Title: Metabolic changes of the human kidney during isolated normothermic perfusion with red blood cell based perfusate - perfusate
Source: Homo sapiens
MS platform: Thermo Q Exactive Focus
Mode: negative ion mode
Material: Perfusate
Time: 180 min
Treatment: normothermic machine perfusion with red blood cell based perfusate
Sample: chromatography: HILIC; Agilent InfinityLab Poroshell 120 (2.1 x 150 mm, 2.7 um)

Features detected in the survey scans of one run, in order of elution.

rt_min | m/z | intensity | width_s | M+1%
7.81 | 119.069 | 3.6e4 | 21 | -
7.81 | 246.065 | 3.4e4 | 28 | -
7.81 | 372.130 | 8.4e4 | 30 | -
7.81 | 183.070 | 6.4e4 | 48 | -
7.82 | 71.014 | 1.3e5 | 32 | -
7.82 | 153.017 | 4.0e4 | 45 | -
7.82 | 119.000 | 3.4e4 | 9 | -
7.82 | 85.029 | 5.8e4 | 79 | -
7.82 | 136.052 | 5.8e4 | 61 | -
7.82 | 102.028 | 4.0e4 | 52 | -
7.83 | 181.063 | 2.0e5 | 21 | -
7.83 | 264.072 | 1.1e5 | 31 | -
7.83 | 371.159 | 7.2e4 | 30 | -
7.83 | 163.052 | 3.1e4 | 41 | -
7.84 | 143.024 | 3.8e4 | 35 | -
7.84 | 149.055 | 2.1e5 | 57 | -
7.86 | 118.041 | 2.6e5 | 56 | -
7.86 | 247.068 | 7.8e4 | 48 | -
7.87 | 184.073 | 1.5e5 | 53 | -
7.87 | 327.100 | 4.6e4 | 39 | -
7.87 | 247.124 | 4.4e4 | 43 | -
7.87 | 371.127 | 3.1e4 | 3 | -
7.87 | 182.066 | 2.3e5 | 57 | -
7.87 | 380.169 | 4.2e4 | 14 | -
7.88 | 74.024 | 1.2e5 | 52 | -
7.89 | 205.052 | 3.3e4 | 56 | -
7.89 | 168.089 | 2.9e4 | 20 | -
7.89 | 131.035 | 9.3e4 | 57 | -
7.89 | 270.092 | 9.1e4 | 39 | -
7.89 | 246.101 | 4.4e4 | 49 | -
7.89 | 114.028 | 3.3e4 | 46 | -
7.90 | 185.093 | 8.1e4 | 58 | -
7.90 | 154.062 | 5.7e4 | 41 | -
7.90 | 247.101 | 3.6e4 | 38 | -
7.90 | 162.049 | 6.4e4 | 49 | -
7.90 | 261.059 | 4.1e4 | 37 | -
7.92 | 105.038 | 1.8e5 | 59 | -
7.95 | 123.048 | 2.0e5 | 53 | -
7.95 | 275.108 | 1.3e5 | 84 | -
7.95 | 242.087 | 1.3e5 | 55 | -
7.96 | 71.014 | 1.3e5 | 5 | -
7.96 | 156.912 | 5.4e4 | 80 | -
7.96 | 164.056 | 3.1e4 | 43 | -
7.96 | 269.088 | 1.8e5 | 97 | -
7.97 | 244.094 | 9.7e4 | 45 | -
7.97 | 124.066 | 7.0e4 | 52 | -
7.97 | 119.000 | 3.6e4 | 3 | -
7.98 | 90.019 | 4.3e4 | 58 | -
7.98 | 160.935 | 2.1e5 | 135 | -
7.99 | 243.090 | 3.9e4 | 41 | -
8.00 | 149.045 | 8.0e4 | 52 | -
8.00 | 176.056 | 5.7e4 | 12 | -
8.00 | 119.001 | 3.2e4 | 1 | -
8.01 | 159.939 | 1.0e5 | 142 | -
8.02 | 125.900 | 4.8e4 | 4 | -
8.04 | 370.124 | 1.4e5 | 34 | -
8.04 | 123.027 | 3.2e4 | 27 | -
8.06 | 251.999 | 6.2e4 | 14 | -
8.06 | 167.083 | 5.1e4 | 51 | -
8.07 | 144.038 | 3.5e4 | 49 | -
8.07 | 347.084 | 3.3e4 | 11 | -
8.07 | 165.005 | 2.5e5 | 17 | -
8.07 | 249.024 | 4.0e4 | 12 | -
8.07 | 272.107 | 3.6e4 | 20 | -
8.08 | 168.018 | 8.5e4 | 12 | -
8.08 | 454.106 | 3.1e4 | 9 | -
8.08 | 125.900 | 4.7e4 | 5 | -
8.10 | 335.049 | 2.4e5 | 9 | 11
8.10 | 368.124 | 2.4e5 | 32 | -
8.10 | 374.145 | 1.4e5 | 37 | -
8.10 | 286.047 | 3.0e4 | 18 | -
8.10 | 182.032 | 2.5e5 | 14 | 7
8.10 | 166.013 | 9.9e4 | 14 | -
8.11 | 123.902 | 1.7e5 | 61 | -
8.11 | 238.080 | 5.3e4 | 17 | -
8.11 | 230.017 | 1.8e5 | 14 | -
8.11 | 218.103 | 1.1e5 | 13 | -
8.11 | 281.099 | 3.1e4 | 8 | -
8.12 | 350.155 | 4.4e4 | 20 | -
8.13 | 147.066 | 1.5e5 | 16 | -
8.13 | 266.946 | 6.7e4 | 12 | -
8.13 | 344.135 | 5.9e4 | 25 | 25
8.13 | 133.031 | 3.3e4 | 20 | -
8.13 | 125.024 | 3.3e4 | 57 | -
8.13 | 267.091 | 3.1e4 | 28 | -
8.13 | 271.103 | 2.7e5 | 24 | -
8.13 | 306.993 | 7.4e4 | 36 | -
8.13 | 187.092 | 3.8e4 | 26 | -
8.14 | 125.900 | 6.5e4 | 4 | -
8.14 | 127.897 | 2.9e4 | 16 | -
8.14 | 349.100 | 1.7e5 | 13 | 14
8.14 | 147.946 | 3.9e4 | 50 | -
8.15 | 266.088 | 2.6e5 | 30 | -
8.15 | 75.009 | 1.9e5 | 23 | -
8.15 | 71.014 | 1.1e5 | 5 | -
8.15 | 181.138 | 5.7e4 | 10 | -
8.15 | 274.114 | 5.4e4 | 23 | -
8.15 | 119.070 | 3.6e4 | 6 | -
8.16 | 376.145 | 4.3e4 | 27 | -
8.16 | 361.135 | 9.0e4 | 32 | -
8.17 | 227.130 | 2.9e4 | 37 | -
8.17 | 125.900 | 5.2e4 | 1 | -
8.17 | 375.167 | 3.4e4 | 41 | -
8.19 | 279.089 | 2.6e5 | 35 | -
8.19 | 187.042 | 1.5e5 | 1 | -
8.19 | 190.052 | 6.5e4 | 2 | -
8.19 | 239.030 | 5.0e4 | 34 | -
8.20 | 152.996 | 7.4e4 | 12 | -
8.20 | 119.001 | 3.5e4 | 10 | -
8.21 | 266.049 | 3.0e4 | 33 | -
8.22 | 280.093 | 3.4e4 | 32 | -
8.22 | 71.014 | 1.1e5 | 2 | -
8.22 | 181.136 | 5.8e4 | 9 | -
8.22 | 257.088 | 3.8e4 | 13 | -
8.23 | 181.005 | 6.1e4 | 8 | -
8.23 | 125.900 | 5.0e4 | 4 | -
8.23 | 116.035 | 5.7e4 | 16 | -
8.23 | 117.049 | 3.0e4 | 48 | -
8.24 | 160.061 | 7.6e4 | 20 | -
8.24 | 171.041 | 4.1e4 | 9 | -
8.25 | 246.072 | 1.2e5 | 30 | -
8.25 | 71.014 | 1.0e5 | 2 | -
8.26 | 367.155 | 6.8e4 | 28 | -
8.26 | 125.900 | 4.3e4 | 1 | -
8.26 | 326.109 | 3.9e4 | 8 | -
8.26 | 207.139 | 3.0e4 | 164 | -
8.26 | 265.074 | 2.9e4 | 23 | -
8.27 | 227.077 | 2.6e5 | 20 | -
8.27 | 203.054 | 1.9e5 | 36 | 11
8.27 | 263.075 | 1.6e5 | 32 | -
8.27 | 147.049 | 7.6e4 | 9 | -
8.27 | 292.115 | 5.3e4 | 9 | -
8.28 | 308.098 | 4.1e4 | 7 | -
8.28 | 328.125 | 2.6e5 | 8 | 13
8.28 | 209.064 | 2.9e4 | 22 | -
8.29 | 229.119 | 1.8e5 | 11 | -
8.29 | 376.164 | 1.2e5 | 41 | -
8.29 | 163.061 | 2.7e5 | 29 | -
8.29 | 278.093 | 7.1e4 | 30 | -
8.30 | 138.860 | 4.3e4 | 132 | -
8.30 | 399.127 | 3.5e4 | 22 | -
8.31 | 130.051 | 3.0e4 | 12 | -
8.31 | 363.150 | 1.6e5 | 20 | -
8.31 | 299.007 | 9.6e4 | 35 | -
8.31 | 323.096 | 9.4e4 | 26 | -
8.31 | 314.119 | 3.3e4 | 6 | -
8.31 | 119.070 | 3.2e4 | 7 | -
8.32 | 231.082 | 9.5e4 | 16 | -
8.32 | 243.097 | 5.5e4 | 20 | -
8.32 | 375.059 | 5.1e4 | 29 | -
8.32 | 227.960 | 3.3e4 | 8 | -
8.32 | 207.068 | 9.7e4 | 34 | -
8.33 | 284.049 | 1.2e5 | 41 | -
8.33 | 181.138 | 6.8e4 | 9 | -
8.34 | 346.150 | 1.7e5 | 26 | 17
8.34 | 468.158 | 5.4e4 | 24 | -
8.34 | 125.900 | 4.9e4 | 6 | -
8.34 | 432.137 | 4.1e4 | 29 | -
8.36 | 373.141 | 1.2e5 | 23 | -
8.37 | 71.014 | 7.1e4 | 3 | -
8.37 | 282.099 | 5.3e4 | 35 | -
8.37 | 316.171 | 3.2e4 | 24 | -
8.39 | 312.166 | 9.0e4 | 28 | -
8.39 | 215.129 | 4.7e4 | 10 | -
8.39 | 348.104 | 3.5e4 | 27 | -
8.40 | 127.076 | 7.4e4 | 11 | -
8.40 | 281.997 | 3.4e4 | 19 | -
8.40 | 71.014 | 6.3e4 | 2 | -
8.40 | 310.150 | 4.0e4 | 25 | -
8.40 | 181.009 | 3.9e4 | 6 | -
8.41 | 125.900 | 4.5e4 | 7 | -
8.41 | 365.120 | 3.4e4 | 8 | -
8.42 | 147.045 | 6.1e4 | 17 | -
8.43 | 141.067 | 7.7e4 | 22 | -
8.43 | 326.088 | 2.5e5 | 10 | 15
8.43 | 71.014 | 6.0e4 | 8 | -
8.44 | 367.136 | 1.8e5 | 9 | -
8.46 | 144.067 | 3.3e4 | 12 | -
8.47 | 218.103 | 3.0e4 | 12 | -
8.48 | 348.041 | 4.4e4 | 28 | -
8.56 | 173.045 | 4.5e4 | 14 | -
8.60 | 125.900 | 4.0e4 | 9 | -
8.60 | 417.173 | 3.7e4 | 17 | -
8.62 | 125.900 | 4.4e4 | 5 | -
8.63 | 119.000 | 3.6e4 | 8 | -
8.65 | 212.090 | 7.6e4 | 15 | -
8.65 | 226.075 | 5.5e4 | 15 | -
8.65 | 305.100 | 3.2e4 | 14 | -
8.65 | 132.091 | 3.1e4 | 17 | -
8.66 | 157.872 | 2.9e4 | 38 | -
8.67 | 187.072 | 2.2e5 | 23 | 8
8.67 | 250.068 | 4.5e4 | 23 | -
8.67 | 284.982 | 3.2e4 | 15 | -
8.68 | 140.986 | 8.5e4 | 28 | -
8.68 | 125.900 | 3.7e4 | 5 | -
8.68 | 171.077 | 5.6e4 | 28 | -
8.69 | 270.034 | 3.3e4 | 6 | -
8.75 | 140.986 | 8.2e4 | 2 | -
8.75 | 180.957 | 3.9e4 | 90 | -
8.76 | 125.900 | 4.2e4 | 15 | -
8.77 | 186.017 | 3.1e4 | 26 | -
8.78 | 213.004 | 3.5e4 | 64 | -
8.79 | 264.093 | 3.8e4 | 10 | -
8.81 | 140.986 | 7.6e4 | 3 | -
8.82 | 149.047 | 4.7e4 | 9 | -
8.82 | 201.113 | 4.8e4 | 15 | -
8.84 | 119.000 | 3.6e4 | 18 | -
8.87 | 299.070 | 5.6e4 | 13 | -
8.87 | 225.065 | 4.7e4 | 11 | -
8.88 | 149.047 | 6.7e4 | 4 | -
8.88 | 116.051 | 3.5e4 | 12 | -
8.89 | 285.086 | 6.0e4 | 14 | -
8.89 | 119.001 | 3.2e4 | 10 | -
8.90 | 158.061 | 7.8e4 | 15 | -
8.90 | 490.169 | 5.9e4 | 15 | -
8.90 | 214.047 | 4.8e4 | 227 | -
8.93 | 306.131 | 4.5e4 | 42 | -
8.93 | 125.900 | 3.2e4 | 7 | -
8.93 | 149.047 | 6.8e4 | 4 | -
8.94 | 140.986 | 8.5e4 | 8 | -
8.95 | 144.045 | 4.3e4 | 18 | -
8.96 | 177.096 | 5.3e4 | 16 | -
8.96 | 254.982 | 3.1e4 | 11 | -
8.97 | 178.072 | 3.6e4 | 17 | -
9.01 | 140.986 | 8.6e4 | 5 | -
9.04 | 173.057 | 1.7e5 | 27 | -
9.04 | 214.022 | 5.1e4 | 57 | -
9.04 | 125.900 | 3.3e4 | 10 | -
9.08 | 330.122 | 8.8e4 | 17 | 15
9.08 | 244.032 | 4.2e4 | 17 | -
9.08 | 328.107 | 3.6e4 | 15 | -
9.08 | 188.036 | 3.3e4 | 11 | -
9.09 | 339.093 | 8.5e4 | 24 | -
9.09 | 434.116 | 3.0e4 | 16 | -
9.09 | 334.127 | 2.9e4 | 14 | -
9.10 | 154.966 | 1.7e5 | 13 | -
9.11 | 150.039 | 9.7e4 | 21 | -
9.12 | 140.986 | 9.5e4 | 7 | -
9.12 | 431.140 | 3.2e4 | 18 | -
9.12 | 243.135 | 7.2e4 | 53 | -
9.12 | 230.047 | 5.7e4 | 16 | -
9.15 | 233.021 | 3.3e4 | 14 | -
9.15 | 119.001 | 3.0e4 | 3 | -
9.21 | 176.984 | 7.6e4 | 100 | -
9.23 | 292.115 | 9.1e4 | 30 | -
9.23 | 119.069 | 3.9e4 | 10 | -
9.25 | 402.089 | 1.1e5 | 19 | 17
9.25 | 399.114 | 4.9e4 | 23 | -
9.25 | 326.088 | 5.1e4 | 13 | -
9.26 | 375.070 | 4.2e4 | 19 | -
9.28 | 96.986 | 5.7e4 | 22 | -
9.31 | 140.986 | 9.6e4 | 12 | -
9.32 | 279.089 | 3.8e4 | 3 | -
9.32 | 209.041 | 3.7e4 | 27 | -
9.32 | 119.070 | 3.7e4 | 5 | -
9.33 | 98.967 | 7.9e4 | 133 | -
9.33 | 119.947 | 4.2e4 | 48 | -
9.33 | 270.034 | 3.1e4 | 17 | -
9.45 | 182.070 | 3.0e4 | 11 | -
9.46 | 238.025 | 3.9e4 | 17 | -
9.46 | 262.070 | 1.9e5 | 16 | -
9.46 | 362.145 | 4.1e4 | 16 | -
9.47 | 202.048 | 9.9e4 | 17 | -
9.47 | 218.103 | 4.6e4 | 27 | -
9.49 | 265.044 | 2.7e5 | 12 | -
9.49 | 467.153 | 1.7e5 | 16 | 22
9.49 | 383.122 | 1.0e5 | 11 | 22
9.49 | 131.038 | 9.4e4 | 16 | -
9.49 | 489.135 | 3.8e4 | 17 | -
9.49 | 236.002 | 2.9e4 | 10 | -
9.50 | 198.075 | 9.7e4 | 20 | -
9.50 | 140.986 | 9.4e4 | 5 | -
9.50 | 276.054 | 8.4e4 | 16 | 31
9.50 | 163.040 | 4.5e4 | 16 | -
9.50 | 212.060 | 4.2e4 | 8 | -
9.50 | 119.001 | 3.8e4 | 2 | -
9.50 | 403.158 | 3.3e4 | 17 | -
9.51 | 225.052 | 3.6e4 | 13 | -
9.51 | 126.003 | 3.3e4 | 13 | -
9.52 | 129.019 | 5.9e4 | 63 | -
9.52 | 115.921 | 5.4e4 | 81 | -
9.53 | 208.985 | 1.4e5 | 13 | -
9.55 | 180.030 | 3.5e4 | 21 | -
9.55 | 283.078 | 3.5e4 | 103 | -
9.56 | 140.986 | 1.1e5 | 8 | -
9.56 | 96.986 | 5.2e4 | 30 | -
9.56 | 91.004 | 5.0e4 | 49 | -
9.58 | 148.970 | 3.2e4 | 44 | -
9.59 | 187.097 | 2.7e5 | 12 | -
9.63 | 225.015 | 4.0e4 | 20 | -
9.64 | 210.044 | 3.7e4 | 13 | -
9.65 | 332.084 | 2.1e5 | 97 | -
9.66 | 196.059 | 9.8e4 | 13 | -
9.66 | 119.070 | 3.6e4 | 6 | -
9.70 | 199.034 | 3.5e4 | 13 | -
9.71 | 135.030 | 1.3e5 | 9 | -
9.71 | 140.986 | 9.4e4 | 23 | -
9.73 | 119.001 | 4.4e4 | 5 | -
9.76 | 171.077 | 3.7e4 | 13 | -
9.77 | 135.030 | 1.7e5 | 3 | -
9.78 | 173.057 | 6.9e4 | 12 | -
9.78 | 213.013 | 5.3e4 | 26 | -
9.80 | 346.993 | 2.2e5 | 16 | 14
9.80 | 135.030 | 2.0e5 | 2 | -
9.80 | 101.981 | 4.6e4 | 32 | -
9.81 | 130.957 | 3.2e4 | 78 | -
9.82 | 119.070 | 4.3e4 | 8 | -
9.83 | 135.030 | 2.3e5 | 2 | -
9.83 | 220.971 | 7.1e4 | 88 | -
9.84 | 140.972 | 3.5e4 | 44 | -
9.85 | 223.020 | 1.5e5 | 39 | 10
9.85 | 154.947 | 4.9e4 | 88 | -
9.85 | 180.078 | 3.0e4 | 56 | -
9.86 | 232.979 | 7.3e4 | 83 | -
9.86 | 116.035 | 6.9e4 | 83 | -
9.86 | 141.063 | 3.1e4 | 8 | -
9.87 | 450.085 | 5.7e4 | 48 | 20
9.89 | 143.991 | 4.3e4 | 37 | -
9.91 | 119.069 | 5.0e4 | 9 | -
9.93 | 235.974 | 2.4e5 | 62 | -
9.93 | 428.103 | 1.4e5 | 98 | -
9.93 | 145.098 | 1.4e5 | 147 | -
9.93 | 173.957 | 4.3e4 | 40 | -
9.93 | 119.001 | 4.2e4 | 4 | -
9.93 | 120.012 | 4.5e4 | 27 | -
9.94 | 224.096 | 6.0e4 | 120 | -
9.94 | 144.975 | 3.8e4 | 26 | -
9.94 | 204.971 | 3.1e4 | 27 | -
9.95 | 332.047 | 4.1e4 | 48 | -
9.96 | 105.019 | 2.4e5 | 45 | -
9.98 | 181.009 | 8.9e4 | 70 | -
9.98 | 392.042 | 3.5e4 | 60 | -
10.00 | 149.045 | 1.2e5 | 17 | -
10.00 | 158.989 | 3.5e4 | 54 | -
10.01 | 368.081 | 1.8e5 | 115 | -
10.02 | 217.003 | 1.2e5 | 57 | -
10.02 | 220.007 | 3.6e4 | 21 | -
10.03 | 119.070 | 4.4e4 | 8 | -
10.03 | 102.056 | 4.0e4 | 14 | -
10.05 | 187.072 | 1.5e5 | 44 | 9
10.09 | 140.986 | 5.0e4 | 2 | -
10.09 | 124.025 | 3.8e4 | 22 | -
10.09 | 119.001 | 3.7e4 | 5 | -
10.11 | 236.971 | 1.3e5 | 62 | -
10.11 | 119.070 | 4.5e4 | 3 | -
10.11 | 122.033 | 3.2e4 | 11 | -
10.12 | 140.986 | 5.9e4 | 48 | -
10.12 | 96.986 | 4.7e4 | 20 | -
10.13 | 158.046 | 1.5e5 | 43 | -
10.13 | 201.025 | 6.6e4 | 48 | -
10.14 | 239.077 | 2.1e5 | 20 | -
10.14 | 122.033 | 2.9e4 | 3 | -
10.20 | 122.032 | 3.6e4 | 3 | -
10.21 | 127.076 | 3.0e4 | 31 | -
10.22 | 187.097 | 1.1e5 | 18 | -
10.22 | 370.060 | 8.4e4 | 63 | -
10.22 | 119.069 | 4.9e4 | 4 | -
10.27 | 122.033 | 4.0e4 | 4 | -
10.28 | 119.001 | 4.1e4 | 7 | -
10.31 | 154.965 | 2.4e5 | 13 | -
10.31 | 171.066 | 1.9e5 | 34 | -
10.31 | 119.070 | 4.6e4 | 5 | -
10.32 | 158.046 | 1.6e5 | 2 | -
10.32 | 287.081 | 1.1e5 | 53 | -
10.32 | 208.934 | 4.7e4 | 72 | -
10.32 | 125.900 | 3.0e4 | 4 | -
10.33 | 123.989 | 7.2e4 | 141 | -
10.33 | 244.961 | 3.0e4 | 77 | -
10.37 | 122.033 | 4.5e4 | 5 | -
10.38 | 105.019 | 2.3e5 | 53 | -
10.38 | 304.078 | 7.5e4 | 130 | -
10.38 | 308.060 | 5.4e4 | 73 | -
10.38 | 157.976 | 4.8e4 | 110 | -
10.38 | 249.986 | 3.0e4 | 58 | -
10.39 | 187.965 | 1.0e5 | 15 | -
10.39 | 130.051 | 8.2e4 | 15 | -
10.39 | 201.113 | 4.6e4 | 19 | -
10.39 | 96.986 | 5.4e4 | 14 | -
10.40 | 137.035 | 8.8e4 | 57 | -
10.40 | 125.900 | 3.1e4 | 6 | -
10.41 | 158.046 | 1.8e5 | 30 | -
10.41 | 132.923 | 8.5e4 | 16 | -
10.41 | 298.114 | 5.8e4 | 14 | -
10.41 | 364.019 | 4.8e4 | 10 | -
10.41 | 177.077 | 3.4e4 | 26 | -
10.41 | 72.993 | 2.9e4 | 33 | -
10.41 | 184.028 | 1.3e5 | 13 | -
10.41 | 186.077 | 1.3e5 | 46 | -
10.41 | 160.061 | 8.5e4 | 94 | -
10.41 | 173.072 | 5.0e4 | 228 | -
10.41 | 157.970 | 4.2e4 | 15 | -
10.42 | 90.045 | 3.5e4 | 10 | -
10.42 | 100.933 | 3.5e4 | 13 | -
10.43 | 90.047 | 1.2e5 | 12 | -
10.43 | 122.033 | 5.1e4 | 3 | -
10.43 | 176.009 | 2.9e4 | 11 | -
10.43 | 144.030 | 6.6e4 | 43 | -
10.43 | 300.130 | 4.2e4 | 15 | -
10.43 | 119.001 | 3.9e4 | 2 | -
10.44 | 202.033 | 4.5e4 | 13 | -
